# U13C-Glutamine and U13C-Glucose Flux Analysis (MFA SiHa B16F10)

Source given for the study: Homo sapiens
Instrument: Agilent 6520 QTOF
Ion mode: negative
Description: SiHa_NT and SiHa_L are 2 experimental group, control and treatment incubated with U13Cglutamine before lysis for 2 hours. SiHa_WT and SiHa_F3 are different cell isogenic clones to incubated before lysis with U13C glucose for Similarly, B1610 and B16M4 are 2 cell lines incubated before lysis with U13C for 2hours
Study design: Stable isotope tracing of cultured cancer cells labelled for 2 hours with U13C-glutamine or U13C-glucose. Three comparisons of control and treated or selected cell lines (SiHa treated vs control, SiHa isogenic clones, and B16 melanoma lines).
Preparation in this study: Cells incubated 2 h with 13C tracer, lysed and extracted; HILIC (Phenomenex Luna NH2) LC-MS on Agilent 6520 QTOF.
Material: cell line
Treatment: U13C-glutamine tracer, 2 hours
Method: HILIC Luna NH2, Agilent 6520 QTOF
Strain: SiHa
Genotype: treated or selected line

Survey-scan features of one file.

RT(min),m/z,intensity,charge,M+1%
21.38,252.871,1.0e3,-,-
21.41,487.173,1.6e3,-,-
21.43,259.923,3.1e3,-,-
21.43,463.994,2.4e3,-,-
21.43,974.349,1.1e3,1,53
21.44,174.061,2.0e3,-,-
21.44,381.908,1.1e3,-,-
21.46,543.957,2.9e3,1,23
21.46,486.673,2.2e3,-,-
21.46,272.089,1.9e3,-,-
21.46,597.890,1.7e3,-,-
21.46,285.100,1.2e3,-,-
21.46,198.954,1.2e3,-,-
21.46,492.802,1.1e3,-,-
21.48,479.972,2.4e3,1,24
21.48,211.916,1.5e3,-,-
21.48,516.798,1.0e3,-,-
21.49,522.985,2.4e3,1,38
21.49,211.914,1.8e3,-,-
21.49,264.008,1.3e3,-,-
21.49,276.927,1.2e3,-,-
21.49,478.843,1.1e3,-,-
21.51,581.930,2.3e3,-,-
21.51,271.094,1.1e3,-,-
21.53,177.037,1.2e3,-,-
21.54,413.861,3.1e3,-,-
21.54,597.883,1.7e3,-,-
21.61,550.185,3.2e3,2,70
21.63,339.896,2.2e3,-,-
21.63,141.014,9.8e2,-,-
21.64,212.912,3.2e3,-,-
21.66,350.862,2.2e3,-,-
21.66,596.810,1.8e3,-,-
21.66,252.921,1.2e3,-,-
21.66,544.849,9.8e2,-,-
21.68,196.992,1.1e3,-,-
21.69,332.874,1.3e3,-,-
21.69,249.019,1.2e3,-,-
21.69,177.034,1.1e3,-,-
21.69,630.794,9.9e2,-,-
21.73,521.847,1.1e3,-,-
21.73,248.973,1.0e3,-,-
21.74,550.761,1.7e3,-,-
21.74,254.959,1.5e3,-,-
21.74,492.799,1.4e3,-,-
21.74,368.809,1.4e3,-,-
21.74,434.970,1.3e3,1,40
21.78,557.676,1.3e3,-,-
21.78,191.018,1.2e3,-,-
21.78,390.819,1.0e3,-,-
21.79,275.106,1.3e3,-,-
21.79,344.035,1.2e3,-,-
21.81,344.090,1.2e3,-,-
21.81,285.099,1.1e3,-,-
21.83,350.858,2.1e3,-,-
21.83,557.176,2.0e3,-,-
21.83,516.816,1.2e3,-,-
21.84,174.059,2.1e3,-,-
21.84,416.270,1.2e3,-,-
21.86,134.972,1.5e3,-,-
21.86,408.822,1.3e3,-,-
21.88,348.856,2.0e3,-,-
21.88,312.985,1.5e3,-,-
21.88,198.955,1.4e3,-,-
21.88,344.091,1.1e3,-,-
21.89,340.896,1.4e3,-,-
21.89,330.993,1.1e3,-,-
21.94,150.943,1.7e3,-,-
21.94,356.995,1.7e3,-,-
21.94,314.888,1.4e3,-,-
21.94,233.045,1.4e3,-,-
21.94,276.928,1.2e3,-,-
21.96,176.896,2.9e3,-,-
21.96,595.792,1.5e3,-,-
21.96,317.892,1.4e3,-,-
21.96,433.289,1.3e3,1,41
21.96,235.923,1.0e3,-,-
21.98,311.093,1.6e3,-,-
21.98,491.801,1.4e3,-,-
21.98,428.831,1.0e3,-,-
22.01,461.285,1.0e3,-,-
22.03,982.997,1.3e3,-,-
22.03,175.958,1.1e3,-,-
22.03,293.046,1.0e3,-,-
22.03,630.792,1.0e3,-,-
22.04,211.912,1.2e3,-,-
22.06,271.880,1.6e3,-,-
22.06,296.880,1.1e3,-,-
22.08,308.835,2.0e3,-,-
22.08,332.878,1.3e3,-,-
22.09,516.807,1.4e3,-,-
22.09,381.905,1.1e3,-,-
22.13,176.925,1.9e3,-,-
22.13,275.104,1.1e3,-,-
22.13,255.234,9.9e2,-,-
22.13,362.897,9.8e2,-,-
22.16,195.908,2.8e3,-,-
22.16,368.805,1.2e3,-,-
22.18,233.045,1.7e3,-,-
22.18,521.845,1.2e3,-,-
22.18,561.814,1.1e3,-,-
22.19,614.706,1.5e3,-,-
22.21,408.824,1.6e3,-,-
22.21,295.891,1.4e3,-,-
22.24,254.956,1.4e3,-,-
22.26,452.823,1.3e3,-,-
22.28,211.915,1.3e3,-,-
22.29,254.959,1.3e3,-,-
22.29,230.860,1.1e3,-,-
22.29,296.885,9.9e2,-,-
22.31,615.210,1.1e3,-,-
22.31,614.775,1.1e3,-,-
22.33,552.196,1.5e3,-,-
22.33,1103.390,1.5e3,1,59
22.36,319.889,1.6e3,-,-
22.36,295.888,1.3e3,-,-
22.36,672.752,1.0e3,1,57
22.38,176.895,2.5e3,-,-
22.39,516.818,1.3e3,-,-
22.39,381.907,1.2e3,-,-
22.39,615.219,1.0e3,-,-
22.41,416.872,3.4e3,-,-
22.41,376.852,1.0e3,-,-
22.43,275.106,1.4e3,-,-
22.43,312.839,1.1e3,-,-
22.44,332.874,1.4e3,-,-
22.46,408.829,1.4e3,-,-
22.46,459.826,1.3e3,-,-
22.46,208.070,1.1e3,-,-
22.48,188.903,1.2e3,-,-
22.48,434.974,1.1e3,-,-
22.49,362.894,1.3e3,-,-
22.51,311.092,1.7e3,-,-
22.51,428.835,1.1e3,-,-
22.54,621.699,1.3e3,2,64
22.54,376.856,1.0e3,-,-
22.54,603.815,1.0e3,-,-
22.56,417.869,1.1e3,-,-
22.56,285.097,1.0e3,-,-
22.58,595.804,1.7e3,-,-
22.58,198.953,1.3e3,-,-
22.61,314.888,1.7e3,-,-
22.61,736.766,1.0e3,-,-
22.61,230.861,1.0e3,-,-
22.63,195.908,2.4e3,-,-
22.63,193.055,1.3e3,-,-
22.64,374.855,2.6e3,-,-
22.64,348.859,2.2e3,-,-
22.68,195.028,1.4e3,-,-
22.68,438.887,1.2e3,-,-
22.69,550.766,1.7e3,-,-
22.69,701.798,1.6e3,-,-
22.69,356.848,1.3e3,-,-
22.69,295.891,1.3e3,-,-
22.69,433.294,1.1e3,-,-
22.69,235.921,1.1e3,-,-
22.71,432.832,1.8e3,-,-
22.71,150.942,1.7e3,-,-
22.71,459.830,1.2e3,-,-
22.73,308.836,1.2e3,-,-
22.73,447.277,1.0e3,-,-
22.74,195.032,1.5e3,-,-
22.74,561.818,1.4e3,-,-
22.74,264.006,1.1e3,-,-
22.76,778.779,1.1e3,-,-
22.78,176.928,2.4e3,-,-
22.79,514.948,1.0e3,-,-
22.81,417.868,1.1e3,-,-
22.83,260.921,3.0e3,-,-
22.83,452.827,1.6e3,-,-
22.83,716.755,1.2e3,-,-
22.84,332.879,1.5e3,-,-
22.84,286.912,1.3e3,-,-
22.84,312.837,1.1e3,-,-
22.86,308.839,1.1e3,-,-
22.88,708.777,1.0e3,-,-
22.88,392.851,1.0e3,-,-
22.89,449.291,1.2e3,-,-
22.89,698.760,1.2e3,-,-
22.89,443.869,1.1e3,-,-
22.91,276.928,1.7e3,-,-
22.91,555.814,9.8e2,-,-
22.93,177.037,1.2e3,-,-
22.93,664.779,9.9e2,-,-
22.94,348.856,1.7e3,-,-
22.98,699.799,1.7e3,-,-
22.98,308.079,1.6e3,-,-
22.98,614.779,1.1e3,-,-
22.99,195.909,2.3e3,-,-
22.99,616.217,1.7e3,-,-
22.99,438.882,1.2e3,-,-
23.01,390.813,1.1e3,-,-
23.03,317.891,2.2e3,-,-
23.03,561.817,1.4e3,-,-
23.03,134.973,1.3e3,-,-
23.03,382.904,1.3e3,-,-
23.03,308.838,1.1e3,-,-
23.03,603.818,1.0e3,-,-
23.04,690.763,9.8e2,-,-
23.06,615.720,2.8e3,-,-
23.06,562.841,1.3e3,-,-
23.08,350.859,1.8e3,1,30
23.08,350.911,1.3e3,-,-
23.09,177.039,1.3e3,-,-
23.13,332.873,1.7e3,-,-
23.13,254.957,1.4e3,-,-
23.14,356.995,2.1e3,1,27
23.14,208.069,1.0e3,-,-
23.18,330.848,2.9e3,-,-
23.18,432.833,1.7e3,-,-
23.18,503.837,1.1e3,-,-
23.18,672.753,1.0e3,-,-
23.19,516.822,1.6e3,-,-
23.19,417.871,1.1e3,-,-
23.21,762.765,1.5e3,1,50
23.21,340.893,1.5e3,-,-
23.21,624.818,1.3e3,1,49
23.23,176.980,1.4e3,-,-
23.23,559.806,1.3e3,-,-
23.23,233.061,1.3e3,-,-
23.24,622.822,3.4e3,-,-
23.24,598.821,1.3e3,-,-
23.24,392.843,1.1e3,-,-
23.24,285.093,1.1e3,-,-
23.26,195.908,2.0e3,-,-
23.26,308.075,1.5e3,-,-
23.26,362.896,1.5e3,-,-
23.28,198.954,1.4e3,-,-
23.28,630.794,1.4e3,-,-
23.28,308.076,1.4e3,-,-
23.29,983.001,1.4e3,-,-
23.31,543.848,1.3e3,-,-
23.31,484.878,1.2e3,-,-
23.33,595.803,2.2e3,-,-
23.33,623.822,1.7e3,-,-
23.34,330.897,2.1e3,-,-
23.34,358.879,1.8e3,-,-
23.34,195.033,1.5e3,-,-
23.34,438.885,1.4e3,-,-
23.34,356.849,1.1e3,-,-
23.36,554.816,1.8e3,-,-
23.36,498.848,1.0e3,-,-
23.36,296.882,1.0e3,-,-
23.38,176.920,2.1e3,-,-
23.38,174.058,1.9e3,-,-
23.38,254.954,1.2e3,-,-
23.39,708.774,1.2e3,-,-
23.39,605.811,1.1e3,-,-
23.39,582.811,1.0e3,-,-
23.41,192.069,1.0e3,-,-
23.43,408.826,1.9e3,-,-
23.43,381.905,1.7e3,-,-
23.43,311.094,1.5e3,-,-
23.43,392.851,1.3e3,-,-
23.44,630.788,1.2e3,-,-
23.44,562.838,1.2e3,-,-
23.46,422.862,1.3e3,-,-
23.48,604.812,1.5e3,-,-
23.48,840.743,1.0e3,-,-
23.49,286.915,1.0e3,-,-
23.49,311.089,9.8e2,-,-
23.51,176.925,2.0e3,-,-
23.51,434.833,1.0e3,-,-
23.53,273.884,1.3e3,-,-
23.53,208.071,1.1e3,-,-
23.53,641.782,1.0e3,-,-
23.54,348.862,1.8e3,-,-
23.54,452.823,1.7e3,-,-
23.54,276.926,1.5e3,-,-
23.54,742.757,1.4e3,-,-
23.54,598.818,1.3e3,-,-
23.54,177.038,1.3e3,-,-
23.54,264.007,1.3e3,-,-
23.54,355.853,1.0e3,-,-
23.56,681.792,2.7e3,-,-
23.56,174.060,1.5e3,-,-
23.58,340.895,1.6e3,-,-
23.58,735.769,1.5e3,-,-
23.58,208.934,1.1e3,-,-
23.59,314.882,2.3e3,-,-
23.59,492.801,1.5e3,-,-
23.59,271.881,1.3e3,-,-
23.59,195.936,1.2e3,-,-
23.59,376.856,1.2e3,3,38
23.61,330.848,2.9e3,-,-
23.61,672.755,1.2e3,-,-
23.61,603.814,1.1e3,-,-
23.61,196.994,1.0e3,-,-
23.64,270.931,2.3e3,-,-
23.64,562.828,1.2e3,-,-
23.64,248.870,9.8e2,-,-
23.66,521.847,1.6e3,-,-
23.66,392.848,1.3e3,-,-
23.66,438.881,1.1e3,-,-
23.66,208.069,1.1e3,-,-
23.68,311.088,1.0e3,-,-
23.69,374.853,2.4e3,-,-
23.69,621.824,2.2e3,-,-
23.69,559.809,1.6e3,-,-
23.71,392.851,1.4e3,-,-
23.71,390.820,1.1e3,-,-
23.71,196.993,1.1e3,-,-
23.73,150.941,1.0e3,-,-
23.74,596.818,3.4e3,-,-
23.74,699.797,2.2e3,-,-
23.74,332.877,1.8e3,-,-
23.74,516.820,1.8e3,-,-
23.74,350.912,1.4e3,-,-
23.76,812.748,1.1e3,-,-
23.78,400.862,2.2e3,-,-
23.78,254.957,1.6e3,-,-
23.78,193.055,1.2e3,-,-
23.79,701.798,1.9e3,-,-
23.79,264.005,1.1e3,-,-
23.81,176.927,2.0e3,-,-
23.81,491.805,1.3e3,-,-
23.81,417.867,1.1e3,-,-
23.81,484.883,1.0e3,-,-
23.81,382.902,1.0e3,-,-
23.83,804.770,1.2e3,-,-
23.83,272.087,1.2e3,-,-
23.84,276.880,2.0e3,-,-
23.84,408.828,1.9e3,-,-
23.86,356.994,1.5e3,-,-
23.86,390.815,1.3e3,-,-
23.86,311.089,1.3e3,-,-
23.86,450.800,1.0e3,-,-
23.88,319.888,1.9e3,-,-
23.88,581.814,1.8e3,-,-
23.88,285.098,1.4e3,-,-
23.89,551.816,1.8e3,-,-
23.89,438.878,1.2e3,-,-
23.91,358.880,1.8e3,-,-
23.91,176.977,1.2e3,-,-
23.91,375.850,9.9e2,-,-
23.93,443.870,1.2e3,-,-
23.93,641.781,1.0e3,-,-
23.96,502.837,2.7e3,-,-
23.96,684.787,1.7e3,-,-
23.96,362.901,1.3e3,-,-
23.96,484.879,1.0e3,-,-
23.98,759.769,2.2e3,-,-
23.98,195.912,1.2e3,-,-
23.98,192.069,1.2e3,-,-
23.98,450.785,1.2e3,-,-
23.99,512.798,1.1e3,-,-
23.99,865.740,1.1e3,-,-
24.01,700.797,3.2e3,-,-
24.01,983.001,1.7e3,-,-
24.04,698.768,1.3e3,-,-
24.04,598.822,1.2e3,-,-
24.04,356.851,1.1e3,-,-
24.04,556.804,1.1e3,-,-
24.06,311.093,1.1e3,-,-
24.06,177.035,1.0e3,-,-
24.06,196.991,1.0e3,-,-
24.08,392.847,1.3e3,-,-
24.08,942.717,1.2e3,-,-
24.09,296.881,1.3e3,-,-
24.11,760.767,3.3e3,-,-
24.11,176.931,2.1e3,-,-
24.11,432.831,1.8e3,1,43
24.11,208.936,1.0e3,-,-
24.13,561.819,1.4e3,-,-
24.14,174.057,2.1e3,-,-
24.14,253.022,1.9e3,-,-
24.16,562.828,1.3e3,-,-
24.16,514.943,1.1e3,-,-
24.16,313.899,1.0e3,-,-
24.18,276.929,1.5e3,-,-
24.18,716.761,1.5e3,1,62
24.18,264.007,1.2e3,-,-
24.19,438.886,1.3e3,-,-
24.21,260.919,3.2e3,-,-
24.21,332.885,1.6e3,-,-
24.21,674.792,1.5e3,-,-
24.23,544.846,1.9e3,-,-
24.23,332.880,1.7e3,-,-
24.23,235.921,1.1e3,-,-
24.23,355.855,9.8e2,-,-
24.24,561.820,1.6e3,-,-
24.24,702.792,1.3e3,-,-
24.24,543.846,1.2e3,-,-
24.24,373.862,1.1e3,-,-
24.24,503.837,1.1e3,-,-
24.26,640.782,2.5e3,-,-
24.26,362.899,1.1e3,-,-
24.26,382.902,1.1e3,-,-
24.28,276.880,2.1e3,-,-
24.28,295.889,1.8e3,-,-
24.28,252.923,1.1e3,-,-
24.29,195.904,1.3e3,-,-
24.29,708.771,1.1e3,-,-
24.31,317.892,2.1e3,-,-
24.31,198.954,1.2e3,-,-
24.31,296.884,1.2e3,-,-
24.33,379.909,2.7e3,-,-
24.34,392.852,1.2e3,-,-
24.34,177.037,1.1e3,-,-
24.36,314.878,2.3e3,-,-
